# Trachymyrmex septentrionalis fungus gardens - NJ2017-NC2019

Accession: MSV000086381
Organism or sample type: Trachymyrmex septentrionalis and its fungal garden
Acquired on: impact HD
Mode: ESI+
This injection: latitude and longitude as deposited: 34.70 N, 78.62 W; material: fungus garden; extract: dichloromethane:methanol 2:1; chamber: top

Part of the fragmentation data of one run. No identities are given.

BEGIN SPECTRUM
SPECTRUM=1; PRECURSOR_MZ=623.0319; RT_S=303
m/z (Th),I(rel)
289.9307,5
290.9140,3
331.9423,10
351.9517,8
353.9446,5
393.9626,19
413.9707,11
415.9651,11
455.9834,17
457.9796,5
475.9911,18
477.9851,32
478.9840,4
540.0048,82
541.0055,9
558.0154,31
623.0317,100
END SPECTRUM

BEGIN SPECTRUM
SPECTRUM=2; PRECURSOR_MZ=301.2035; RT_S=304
m/z (Th),I(rel)
81.0329,9
91.0194,14
93.0360,9
95.0520,10
105.0372,31
107.0530,21
109.0689,40
119.0552,19
121.0710,38
123.0869,52
131.0569,21
133.0721,61
135.0877,22
139.0850,14
143.0575,23
145.0744,39
147.0897,100
148.0940,14
149.1059,11
157.0766,23
159.0912,25
161.1083,20
171.0937,23
173.1093,21
185.1100,34
187.1246,8
193.1002,14
199.1272,39
200.1332,11
205.1022,10
213.1467,11
217.1016,8
241.1777,20
255.1951,84
256.1976,10
301.2029,37
END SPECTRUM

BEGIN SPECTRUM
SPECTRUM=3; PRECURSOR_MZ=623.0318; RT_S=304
m/z (Th),I(rel)
269.9210,4
289.9304,6
290.9140,4
331.9425,10
333.9403,4
351.9505,7
353.9454,4
373.9549,4
393.9630,18
413.9698,12
415.9668,13
455.9832,19
457.9793,6
475.9896,19
477.9853,37
540.0044,91
541.0077,11
558.0157,29
559.0166,4
623.0321,100
END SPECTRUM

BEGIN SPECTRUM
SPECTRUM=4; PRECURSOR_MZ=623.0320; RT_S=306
m/z (Th),I(rel)
269.9210,5
287.9327,4
289.9301,6
311.9335,4
331.9431,12
333.9369,4
351.9486,9
353.9460,4
373.9556,4
393.9620,20
395.9603,4
413.9701,13
415.9651,12
455.9831,19
457.9800,7
475.9904,21
477.9849,35
478.9841,4
540.0034,93
541.0048,10
558.0154,31
623.0314,100
END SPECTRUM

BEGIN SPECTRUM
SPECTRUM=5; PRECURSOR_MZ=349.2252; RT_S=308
m/z (Th),I(rel)
137.1024,5
149.1031,5
234.0933,9
302.1678,5
347.2114,14
349.2246,100
END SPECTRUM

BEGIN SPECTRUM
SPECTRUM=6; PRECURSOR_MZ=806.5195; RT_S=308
m/z (Th),I(rel)
98.0365,1
207.0720,1
213.1079,1
247.1152,2
301.2055,1
315.1447,1
317.1996,2
318.2012,1
321.2275,1
335.2093,2
339.2391,1
349.2272,2
350.2266,1
357.1880,1
358.1891,1
363.2004,1
379.1729,1
411.7356,1
465.2855,1
470.3042,1
471.2684,1
471.3387,2
472.3436,1
479.2750,1
481.3007,1
483.3073,1
484.2672,1
493.3150,1
495.2978,1
495.3341,1
499.2636,1
778.5239,1
803.4959,1
804.4661,1
806.5186,100
END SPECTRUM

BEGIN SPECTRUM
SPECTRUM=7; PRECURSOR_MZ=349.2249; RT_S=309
m/z (Th),I(rel)
121.0694,6
145.0738,5
147.0905,5
174.1157,5
195.0782,14
199.1276,5
234.0854,5
235.1144,4
251.1115,4
325.1573,5
349.2254,100
END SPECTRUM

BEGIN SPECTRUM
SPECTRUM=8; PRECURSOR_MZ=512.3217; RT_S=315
m/z (Th),I(rel)
89.0252,2
95.0503,1
111.0428,1
126.0714,1
133.0577,3
144.0491,2
165.0697,1
166.0638,1
177.0880,3
179.1218,1
184.0506,1
199.1251,1
232.1126,1
261.1671,1
283.2466,1
305.0825,1
377.3130,1
455.3452,1
481.2495,1
493.3191,1
509.3231,2
509.8159,1
510.3193,3
512.3217,100
END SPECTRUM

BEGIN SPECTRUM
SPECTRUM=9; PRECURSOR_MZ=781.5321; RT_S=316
m/z (Th),I(rel)
133.0584,1
321.2270,1
349.2231,1
779.4785,1
781.5319,100
END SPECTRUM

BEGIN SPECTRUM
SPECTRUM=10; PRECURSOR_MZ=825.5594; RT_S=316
m/z (Th),I(rel)
89.0233,1
133.0573,1
184.0514,2
343.2078,1
349.2219,2
350.2285,1
497.2830,3
498.2861,1
636.3854,1
822.6083,1
825.5585,100
END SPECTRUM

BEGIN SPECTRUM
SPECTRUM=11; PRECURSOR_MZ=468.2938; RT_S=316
m/z (Th),I(rel)
89.0247,3
95.0506,2
119.0543,1
121.0709,2
133.0590,3
144.0473,1
149.0695,1
161.0737,1
161.1070,1
166.0649,1
173.1094,1
175.1237,1
177.0894,2
187.0872,1
188.0801,2
189.1451,1
192.0812,1
201.1443,2
203.1591,1
225.1501,1
235.1510,2
247.1479,1
271.1870,1
315.1832,1
317.2050,1
343.2088,1
363.2397,2
423.3163,1
425.3335,1
452.3199,1
465.2971,4
466.2944,2
468.2934,100
END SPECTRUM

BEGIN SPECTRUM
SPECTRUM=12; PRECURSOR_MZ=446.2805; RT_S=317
m/z (Th),I(rel)
80.0178,1
89.0252,4
95.0516,1
109.0702,1
119.0553,2
121.0337,1
123.0881,2
124.0512,2
133.0574,3
144.0493,2
145.0750,1
148.0939,1
166.0649,2
171.0982,1
177.0895,2
177.1403,1
187.1276,1
188.0794,1
191.0844,2
209.1131,1
221.1002,1
221.1296,1
245.1797,1
275.1482,1
283.1562,1
284.1555,1
301.1660,1
359.1778,1
397.2984,1
409.3116,1
437.2262,1
443.2718,3
443.7778,1
444.3457,2
446.2805,100
END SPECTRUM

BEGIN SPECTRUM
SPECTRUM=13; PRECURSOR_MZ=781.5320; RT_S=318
m/z (Th),I(rel)
133.0575,1
321.2265,1
349.2222,1
781.5312,100
END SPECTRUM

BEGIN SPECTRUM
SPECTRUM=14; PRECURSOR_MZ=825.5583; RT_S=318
m/z (Th),I(rel)
89.0251,1
177.0838,1
184.0520,2
227.1093,2
245.1206,2
313.2657,1
321.2306,1
349.2273,2
350.2301,1
483.3676,1
497.2834,1
498.2835,1
525.3237,1
822.4883,1
822.5285,1
823.5348,1
825.5593,100
END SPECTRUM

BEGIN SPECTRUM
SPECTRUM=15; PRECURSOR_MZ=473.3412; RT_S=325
m/z (Th),I(rel)
105.0382,10
107.0532,10
109.0693,8
117.0414,7
119.0547,9
121.0706,6
123.0858,10
125.0680,12
131.0576,6
133.0734,6
135.0885,16
145.0730,9
147.0902,16
153.0665,8
159.0930,9
163.0893,9
163.1256,13
173.1100,12
185.1119,7
189.1385,6
201.1416,15
203.1249,8
227.1245,7
235.1516,14
247.1575,6
253.1805,7
311.2304,6
381.3005,8
409.3396,7
425.3350,9
427.3215,6
438.3679,8
456.3469,5
471.3254,9
471.3771,6
473.3402,100
END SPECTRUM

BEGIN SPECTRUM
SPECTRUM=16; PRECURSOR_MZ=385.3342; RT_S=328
m/z (Th),I(rel)
83.0469,5
84.0085,7
85.0063,5
93.0348,5
95.0521,9
96.0462,7
97.0327,7
97.0674,4
103.0166,6
105.0393,7
109.0700,13
111.0853,6
121.0721,6
123.0858,5
130.0221,21
130.9748,6
148.0327,8
149.1051,7
166.0792,5
268.2841,100
269.2862,13
282.3003,6
292.2869,38
293.2779,11
310.2977,62
311.2955,22
375.1750,7
382.3428,4
385.3315,16
END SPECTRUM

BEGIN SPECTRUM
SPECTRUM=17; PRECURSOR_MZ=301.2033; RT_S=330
m/z (Th),I(rel)
91.0190,4
93.0362,2
95.0519,5
105.0374,8
107.0540,3
109.0685,8
117.0391,15
118.0444,5
123.0861,2
129.0409,2
131.0570,36
132.0598,7
133.0725,100
134.0757,11
135.0885,3
143.0586,7
145.0731,9
147.0567,2
147.0893,5
155.0595,3
157.0762,9
159.0911,40
160.0941,6
171.0934,2
173.1088,34
183.0944,4
185.1107,15
186.1116,2
197.1122,4
223.1303,7
253.1764,4
255.1940,5
END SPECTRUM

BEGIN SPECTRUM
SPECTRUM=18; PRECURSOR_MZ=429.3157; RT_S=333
m/z (Th),I(rel)
105.0357,5
107.0536,11
109.0677,5
119.0554,5
121.0710,12
133.0727,4
135.0887,10
137.1023,4
143.0566,8
145.0371,4
145.0735,5
146.0714,5
153.0627,6
157.0768,5
159.0901,6
161.1072,5
173.0680,5
173.1075,5
175.1284,4
177.1422,4
184.0472,4
186.1124,4
189.1058,4
189.1408,5
201.1429,4
205.1748,4
213.1433,7
253.1826,4
393.3463,5
411.3527,4
429.3116,100
END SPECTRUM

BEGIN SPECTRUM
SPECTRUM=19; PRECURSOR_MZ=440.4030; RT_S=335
m/z (Th),I(rel)
95.0510,15
102.0577,14
109.0688,15
119.0536,12
121.0690,17
123.0860,12
133.0718,14
135.0885,26
145.0731,7
147.0905,20
149.1063,16
157.0782,11
159.0906,12
161.1082,18
163.1206,10
173.0724,8
173.1101,9
175.0853,9
175.1284,10
177.1394,8
185.1105,8
189.1436,10
201.1412,8
207.1520,8
217.1770,13
233.1731,32
234.1754,9
283.2486,60
284.2544,16
300.2751,15
340.3109,100
341.3149,22
421.3395,8
423.3574,11
438.1937,9
440.4008,44
END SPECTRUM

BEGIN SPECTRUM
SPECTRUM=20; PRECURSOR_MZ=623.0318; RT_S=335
m/z (Th),I(rel)
269.9218,5
289.9309,5
290.9152,5
291.9249,4
329.9471,4
331.9427,12
333.9371,4
351.9497,8
353.9461,5
393.9625,19
395.9570,4
413.9689,14
415.9656,12
455.9836,18
457.9788,6
475.9900,20
477.9850,35
478.9849,4
540.0034,91
541.0059,12
558.0151,29
623.0317,100
END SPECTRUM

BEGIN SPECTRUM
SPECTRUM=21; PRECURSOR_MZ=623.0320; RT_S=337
m/z (Th),I(rel)
269.9215,4
289.9299,6
291.9254,4
331.9428,12
351.9494,8
353.9476,4
373.9586,4
393.9628,21
413.9699,12
415.9666,12
455.9827,19
457.9785,6
475.9895,21
477.9848,35
478.9815,5
540.0037,89
541.0059,10
545.2176,5
558.0161,30
605.2360,4
623.0319,100
END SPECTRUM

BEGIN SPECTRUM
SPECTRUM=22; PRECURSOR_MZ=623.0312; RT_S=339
m/z (Th),I(rel)
289.9297,6
290.9149,4
291.9236,4
329.9480,4
331.9427,11
333.9386,4
351.9499,10
353.9456,4
393.9636,23
413.9693,13
415.9664,11
455.9821,20
457.9800,6
475.9896,20
477.9845,35
540.0043,89
541.0077,12
558.0146,30
559.0177,4
623.0322,100
END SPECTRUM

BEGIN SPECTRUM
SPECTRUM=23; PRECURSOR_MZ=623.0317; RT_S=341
m/z (Th),I(rel)
289.9301,6
329.9466,4
331.9438,9
351.9502,7
393.9633,18
413.9709,13
415.9650,13
455.9828,13
457.9774,6
475.9899,16
477.9848,31
478.9851,4
540.0034,84
541.0062,12
558.0153,29
623.0327,100
END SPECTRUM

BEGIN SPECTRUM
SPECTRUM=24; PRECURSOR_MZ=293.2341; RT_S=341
m/z (Th),I(rel)
67.0152,24
79.0169,12
81.0339,60
91.0189,5
93.0352,21
95.0515,100
97.0313,10
105.0387,8
107.0535,28
109.0699,36
117.0387,10
119.0551,10
121.0722,17
123.0473,5
123.0874,10
131.0566,29
135.0891,27
137.0691,6
137.1036,16
145.0730,23
147.0906,13
149.0719,6
149.1059,18
157.0845,5
163.1239,10
173.1086,8
179.1167,6
END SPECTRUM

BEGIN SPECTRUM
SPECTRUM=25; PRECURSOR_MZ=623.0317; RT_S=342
m/z (Th),I(rel)
287.9337,3
289.9298,5
290.9134,4
331.9427,7
351.9501,8
373.9556,4
393.9625,20
395.9585,4
413.9689,10
415.9649,12
455.9831,16
457.9781,4
475.9891,19
477.9840,32
478.9796,3
540.0032,81
541.0082,9
558.0146,26
620.4427,4
623.0311,100
END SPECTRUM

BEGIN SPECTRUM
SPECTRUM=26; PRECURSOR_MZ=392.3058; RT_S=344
m/z (Th),I(rel)
93.9926,9
121.0708,8
157.0739,10
169.0742,5
173.1062,6
183.0964,6
192.1148,13
197.1087,6
199.1289,8
211.1234,5
262.1618,100
263.1696,14
374.2924,7
END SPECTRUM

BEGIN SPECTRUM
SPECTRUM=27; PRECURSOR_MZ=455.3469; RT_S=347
m/z (Th),I(rel)
93.0361,15
95.0515,19
105.0368,21
107.0529,26
109.0700,18
119.0556,25
121.0712,20
123.0862,12
133.0738,48
135.0882,28
145.0741,18
147.0897,55
149.1065,18
159.0931,40
161.1068,33
163.1254,23
171.0930,12
175.1246,26
177.0687,16
177.1407,15
179.1191,13
187.1261,15
189.1420,74
191.1586,13
201.1429,59
202.1448,13
203.1586,100
204.1630,17
207.1540,20
215.1578,26
221.1739,11
229.1393,15
229.1760,16
247.1528,27
437.3337,34
453.3250,17
END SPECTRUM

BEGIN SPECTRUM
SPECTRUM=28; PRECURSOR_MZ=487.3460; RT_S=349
m/z (Th),I(rel)
95.0490,3
109.0701,4
125.0644,5
139.0852,4
159.0905,3
175.1264,3
213.1411,6
285.1685,5
339.2533,4
349.2241,4
381.2681,3
381.3059,4
423.3193,31
424.3222,6
429.3263,4
441.3265,4
469.3278,100
470.3332,31
471.3343,6
484.3589,3
485.1061,25
485.2809,5
485.3185,11
END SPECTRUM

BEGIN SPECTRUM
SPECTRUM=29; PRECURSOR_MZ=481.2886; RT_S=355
m/z (Th),I(rel)
355.2146,48
356.2181,10
357.2208,2
373.2283,2
383.3214,2
479.3077,3
479.3443,7
481.2879,100
END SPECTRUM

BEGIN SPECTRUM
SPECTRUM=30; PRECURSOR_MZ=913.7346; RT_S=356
m/z (Th),I(rel)
147.0901,8
161.1047,7
163.1212,13
167.0807,11
177.1425,9
189.1400,8
191.1573,82
192.1603,7
203.1602,35
204.1654,13
205.1755,15
221.1709,8
231.1927,6
235.1528,12
249.1680,30
261.1713,9
355.2208,8
393.3446,20
411.3547,95
412.3588,39
413.3689,9
437.1921,7
439.3511,100
440.3543,36
455.3104,12
456.3110,8
457.3294,11
457.3628,13
459.3426,6
465.2990,7
480.3478,7
481.2891,70
482.2908,28
483.2987,11
911.5434,9
911.5917,9
END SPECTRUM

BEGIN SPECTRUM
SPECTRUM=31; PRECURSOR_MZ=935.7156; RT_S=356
m/z (Th),I(rel)
479.3446,59
480.3483,23
481.2329,3
481.2880,100
481.3556,4
482.2915,23
483.2973,3
497.3568,5
END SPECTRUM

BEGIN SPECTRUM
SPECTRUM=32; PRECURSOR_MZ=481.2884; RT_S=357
m/z (Th),I(rel)
355.2144,51
356.2180,12
373.2247,2
383.3226,1
479.3449,4
481.2880,100
END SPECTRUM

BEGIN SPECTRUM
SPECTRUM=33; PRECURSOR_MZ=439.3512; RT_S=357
m/z (Th),I(rel)
95.0507,11
105.0379,7
107.0530,13
109.0692,15
119.0555,13
121.0708,24
123.0871,8
133.0734,17
135.0879,28
137.1056,7
145.0741,7
147.0896,21
149.1057,19
153.0664,9
159.0922,5
161.1080,16
163.1224,11
167.0826,7
175.1242,14
177.1412,8
189.1412,48
190.1458,9
191.1574,65
192.1613,12
201.1423,16
203.1585,100
204.1631,17
205.1752,27
215.1595,6
217.1745,8
221.1710,8
231.1931,6
249.1674,14
393.3435,5
421.3393,5
439.3507,15
END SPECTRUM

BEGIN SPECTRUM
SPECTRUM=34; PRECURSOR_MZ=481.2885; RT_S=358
m/z (Th),I(rel)
355.2149,51
356.2182,11
357.2212,1
373.2272,3
383.3217,2
479.3042,2
479.3459,5
481.2888,100
END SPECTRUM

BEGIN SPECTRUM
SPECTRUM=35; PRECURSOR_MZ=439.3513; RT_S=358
m/z (Th),I(rel)
81.0338,6
95.0534,11
107.0538,21
109.0688,11
119.0543,22
121.0710,30
123.0868,12
133.0734,21
135.0891,31
145.0753,9
147.0900,24
149.1062,27
153.0673,8
159.0898,7
161.1079,17
163.1236,22
173.1093,14
175.1249,17
189.1423,60
191.1576,66
192.1611,14
201.1449,20
203.1582,100
204.1630,19
205.1757,32
206.1777,7
215.1596,8
217.1754,11
221.1701,9
235.1531,6
249.1700,13
422.3636,7
436.3156,8
437.1877,10
437.3207,9
439.3494,10
END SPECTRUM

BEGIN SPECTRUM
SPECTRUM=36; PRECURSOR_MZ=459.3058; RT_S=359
m/z (Th),I(rel)
93.0360,14
95.0507,29
107.0531,24
109.0689,11
119.0556,10
121.0712,23
123.0866,12
133.0730,13
135.0885,21
145.0745,22
147.0904,18
149.1064,98
150.1092,13
159.0927,12
163.1237,32
165.0669,13
173.0715,16
175.1253,13
177.1396,10
187.1259,10
189.1419,18
191.0838,29
191.1599,15
192.0891,10
199.1268,10
201.1415,11
203.1585,16
219.1941,13
227.1246,11
245.1385,20
315.2200,74
316.2227,19
411.3535,23
421.3373,15
439.3529,13
457.3461,100
END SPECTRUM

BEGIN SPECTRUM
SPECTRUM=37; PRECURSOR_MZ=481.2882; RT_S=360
m/z (Th),I(rel)
81.0342,2
109.0698,1
121.0348,1
140.0439,1
145.0729,2
151.1220,1
153.0662,4
161.1067,1
168.0405,2
173.1082,1
231.1584,1
283.1649,1
355.2145,45
356.2206,13
357.2199,2
373.2238,2
383.3215,2
439.3177,1
478.2993,3
478.3396,6
479.2187,1
479.3374,12
481.2881,100
END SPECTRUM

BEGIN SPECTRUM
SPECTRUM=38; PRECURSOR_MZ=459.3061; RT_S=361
m/z (Th),I(rel)
83.0498,5
95.0511,5
107.0535,8
109.0683,4
121.0718,7
131.0567,6
135.0877,8
143.0612,5
145.0739,7
147.0907,9
149.1057,22
153.0653,5
159.0913,4
161.1072,7
163.1247,10
165.0658,10
175.1217,9
179.0859,5
185.1114,7
189.1429,6
191.0857,7
193.1363,8
199.1268,4
219.1938,5
233.1698,5
259.1888,6
315.2208,10
316.2207,5
409.3381,6
421.3389,43
422.3430,10
439.3509,24
440.3519,8
441.3573,4
456.3519,23
457.3436,100
END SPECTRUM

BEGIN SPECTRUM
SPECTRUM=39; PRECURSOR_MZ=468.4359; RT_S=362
m/z (Th),I(rel)
95.0529,2
102.0583,10
109.0694,3
121.0715,3
123.0868,5
128.0781,2
133.0761,2
147.0912,3
153.0642,3
161.1065,2
171.0916,3
173.1108,2
179.0867,3
187.1230,2
199.1285,2
201.1081,2
263.1502,2
311.2825,62
312.2852,17
313.2950,2
328.3101,21
329.3153,5
368.3419,100
369.3468,20
370.3521,4
412.3750,2
423.3233,3
447.2970,3
453.3326,9
454.3308,2
465.3325,6
466.3472,3
468.4366,49
END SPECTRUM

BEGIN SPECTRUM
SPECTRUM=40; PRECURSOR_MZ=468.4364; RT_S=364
m/z (Th),I(rel)
84.0437,3
102.0587,11
105.0392,2
109.0714,3
123.0865,8
128.0794,3
131.0578,2
133.0754,3
135.0505,3
135.0903,3
175.1259,3
187.1199,2
237.1462,3
311.2809,63
312.2818,10
328.3106,15
368.3448,100
369.3463,29
370.3498,6
447.2794,5
450.4172,3
453.3294,9
465.3376,5
466.3289,2
468.4367,53
END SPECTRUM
